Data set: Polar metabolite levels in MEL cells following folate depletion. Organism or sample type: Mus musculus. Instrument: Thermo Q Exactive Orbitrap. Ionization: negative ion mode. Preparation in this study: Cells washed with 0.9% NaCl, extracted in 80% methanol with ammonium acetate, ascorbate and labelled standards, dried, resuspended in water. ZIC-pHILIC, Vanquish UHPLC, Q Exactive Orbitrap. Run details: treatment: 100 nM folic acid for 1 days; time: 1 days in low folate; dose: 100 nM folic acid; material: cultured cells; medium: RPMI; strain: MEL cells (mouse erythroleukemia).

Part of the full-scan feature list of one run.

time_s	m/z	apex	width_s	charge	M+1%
1177	594.749	1.4e5	7	-	-
1177	766.689	1.2e5	7	-	-
1177	474.808	9.6e4	9	-	-
1177	410.836	5.1e4	9	-	-
1177	180.933	4.1e4	9	-	-
1177	266.914	3.8e4	10	-	-
1178	178.935	5.4e5	13	-	-
1178	488.784	3.2e5	10	-	-
1178	554.757	2.8e5	9	-	-
1178	440.804	1.8e5	6	-	-
1178	532.774	1.3e5	9	-	-
1178	379.835	1.2e5	6	-	-
1178	610.725	1.1e5	7	-	-
1178	676.697	9.1e4	6	-	-
1178	388.853	6.9e4	9	-	-
1178	556.755	6.4e4	9	-	-
1178	322.897	5.5e4	9	-	-
1178	654.714	4.1e4	6	-	-
1178	404.843	4.0e4	9	-	-
1178	309.873	3.7e4	7	-	-
1178	112.963	3.7e4	15	-	-
1180	570.730	2.3e5	9	-	-
1180	282.904	1.4e5	13	-	-
1180	204.904	9.4e4	7	-	-
1180	692.672	8.6e4	7	-	-
1180	490.782	8.5e4	9	-	-
1180	306.869	7.5e4	16	-	-
1180	572.729	7.4e4	9	-	-
1180	387.822	6.3e4	6	-	-
1180	344.864	4.9e4	9	-	-
1180	86.025	2.8e4	9	-	-
1181	184.930	3.0e5	20	-	-
1181	504.757	2.9e5	9	-	-
1181	216.932	2.1e5	16	-	-
1181	244.932	1.5e5	23	-	-
1181	548.748	1.3e5	9	-	-
1181	238.890	1.1e5	15	-	-
1181	302.891	1.1e5	23	-	-
1181	426.810	1.0e5	10	-	-
1181	626.698	9.0e4	9	-	-
1181	506.756	8.7e4	7	-	-
1181	364.850	7.0e4	16	-	-
1181	550.746	6.1e4	6	-	-
1181	830.584	5.8e4	9	-	-
1181	269.881	5.7e4	10	-	-
1181	670.687	4.7e4	7	-	-
1181	300.874	4.0e4	9	-	-
1181	118.009	3.4e4	15	-	-
1183	304.870	4.7e5	12	-	-
1183	586.705	2.4e5	9	-	-
1183	520.732	2.2e5	15	-	-
1183	298.878	1.2e5	20	-	-
1183	522.729	1.0e5	7	-	-
1183	236.919	1.0e5	17	-	-
1183	456.778	9.4e4	10	-	-
1183	158.951	9.3e4	13	-	-
1183	566.721	8.9e4	10	-	-
1183	224.884	8.4e4	17	-	-
1183	588.703	8.3e4	12	-	-
1183	708.646	8.1e4	7	-	-
1183	686.663	7.1e4	6	-	-
1183	862.533	6.9e4	13	-	-
1183	358.858	6.0e4	17	-	-
1183	642.672	5.8e4	7	-	-
1183	346.823	4.7e4	7	-	-
1183	848.559	4.4e4	7	-	-
1183	325.848	2.7e4	12	-	-
1184	602.678	2.1e5	13	-	-
1184	161.958	2.1e5	19	-	-
1184	282.888	1.9e5	20	-	-
1184	564.723	1.9e5	12	-	-
1184	404.827	1.9e5	15	-	-
1184	180.953	1.6e5	20	-	-
1184	238.898	9.5e4	20	-	-
1184	604.676	9.1e4	15	-	-
1184	724.619	7.5e4	7	-	-
1184	198.963	6.5e4	26	-	-
1184	420.816	6.0e4	7	-	-
1184	504.783	5.9e4	13	-	-
1184	846.559	5.5e4	7	-	-
1184	96.985	4.4e4	20	-	-
1184	360.826	4.4e4	23	-	-
1184	145.051	3.2e4	12	-	-
1184	163.062	3.1e4	13	-	-
1184	138.986	3.0e4	15	-	-
1184	87.020	3.0e4	15	-	-
1184	486.789	2.8e4	7	-	-
1186	442.784	2.4e5	16	-	-
1186	536.705	2.0e5	19	-	-
1186	140.946	1.2e5	20	-	-
1186	280.851	1.1e5	20	-	-
1186	538.703	9.4e4	17	-	-
1186	702.638	8.4e4	12	-	-
1186	202.941	8.1e4	23	-	-
1186	380.824	8.0e4	13	-	-
1186	382.845	7.7e4	20	-	-
1186	444.781	6.1e4	19	-	-
1186	154.909	5.7e4	7	-	-
1186	878.507	5.4e4	16	-	-
1186	484.736	5.3e4	12	-	-
1186	324.857	4.9e4	20	-	-
1186	658.646	4.7e4	16	-	-
1186	406.825	4.5e4	16	-	-
1186	360.838	4.3e4	12	-	-
1186	320.836	4.2e4	20	-	-
1186	842.549	4.0e4	14	-	-
1186	93.035	3.8e4	12	-	-
1186	864.532	3.7e4	9	-	-
1186	704.635	3.1e4	16	-	-
1187	580.697	2.5e5	17	-	-
1187	582.695	1.2e5	16	-	-
1187	318.865	1.1e5	25	-	-
1187	183.935	1.1e5	23	-	-
1187	220.899	9.9e4	22	-	-
1187	680.656	9.6e4	19	-	-
1187	880.506	4.6e4	9	-	-
1187	660.644	3.8e4	12	-	-
1187	278.878	3.2e4	23	-	-
1187	156.067	2.7e4	16	-	-
1189	262.904	1.9e5	26	-	-
1189	98.949	1.4e5	10	-	-
1189	718.611	1.3e5	13	-	-
1189	285.855	1.1e5	26	-	-
1189	740.592	7.6e4	20	-	-
1189	184.936	6.9e4	22	-	-
1189	341.822	5.7e4	25	-	-
1189	100.965	5.5e4	22	-	-
1189	802.595	5.1e4	7	-	-
1189	858.524	4.9e4	14	-	-
1189	402.789	4.6e4	17	-	-
1189	224.890	3.5e4	13	-	-
1189	262.911	3.5e4	23	-	-
1190	117.963	4.2e5	34	-	-
1190	618.654	2.6e5	16	-	-
1190	196.926	2.0e5	25	-	-
1190	558.715	1.7e5	13	-	-
1190	696.629	1.2e5	20	-	-
1190	620.652	1.1e5	17	-	-
1190	116.926	7.9e4	14	-	-
1190	376.812	6.8e4	28	-	-
1190	660.670	6.6e4	17	-	-
1190	560.713	6.4e4	20	-	-
1190	202.902	6.0e4	19	-	-
1190	462.754	5.7e4	17	-	-
1190	203.909	5.5e4	31	-	-
1190	774.540	5.4e4	22	-	-
1190	840.551	5.0e4	12	-	-
1190	716.602	4.8e4	23	-	-
1190	796.587	4.8e4	19	-	-
1190	120.962	4.7e4	28	-	-
1190	738.585	4.7e4	19	-	-
1190	896.479	4.0e4	25	-	-
1190	236.982	3.6e4	22	-	-
1190	642.697	3.6e4	13	-	-
1190	258.885	3.4e4	10	-	-
1190	201.907	2.9e4	25	-	-
1191	177.932	3.0e5	25	-	-
1191	634.627	2.5e5	19	-	-
1191	116.955	2.5e5	23	-	-
1191	460.755	2.0e5	22	-	-
1191	574.688	1.8e5	19	-	-
1191	236.849	1.6e5	23	-	-
1191	636.626	1.5e5	20	-	-
1191	378.770	1.4e5	20	-	-
1191	500.709	1.1e5	17	-	-
1191	117.001	1.0e5	29	-	-
1191	116.965	9.7e4	34	-	-
1191	568.654	8.6e4	17	-	-
1191	141.974	8.2e4	32	-	-
1191	758.567	7.9e4	13	-	-
1191	154.909	7.9e4	14	-	-
1191	374.832	7.8e4	22	-	-
1191	736.583	7.7e4	22	-	-
1191	194.908	7.4e4	23	-	-
1191	97.984	7.2e4	31	-	-
1191	720.609	7.0e4	14	-	-
1191	434.796	6.6e4	20	-	-
1191	194.937	6.3e4	17	-	-
1191	818.568	6.3e4	13	-	-
1191	570.652	6.2e4	16	-	-
1191	522.755	5.7e4	25	-	-
1191	72.968	5.0e4	25	-	-
1191	518.736	4.5e4	20	-	-
1191	910.454	4.3e4	19	-	-
1191	436.791	4.3e4	23	-	-
1191	336.836	4.3e4	19	-	-
1191	234.904	4.2e4	29	-	-
1191	279.856	4.2e4	10	-	-
1191	316.850	3.8e4	32	-	-
1191	154.851	3.6e4	23	-	-
1191	159.966	3.5e4	26	-	-
1191	116.973	3.4e4	16	-	-
1191	134.926	3.3e4	34	-	-
1191	236.764	3.0e4	23	-	-
1191	154.980	3.0e4	20	-	-
1191	144.955	2.8e4	16	-	-
1193	520.757	1.9e5	16	-	-
1193	242.896	1.9e5	28	-	-
1193	552.679	1.8e5	20	-	-
1193	340.814	1.6e5	20	-	-
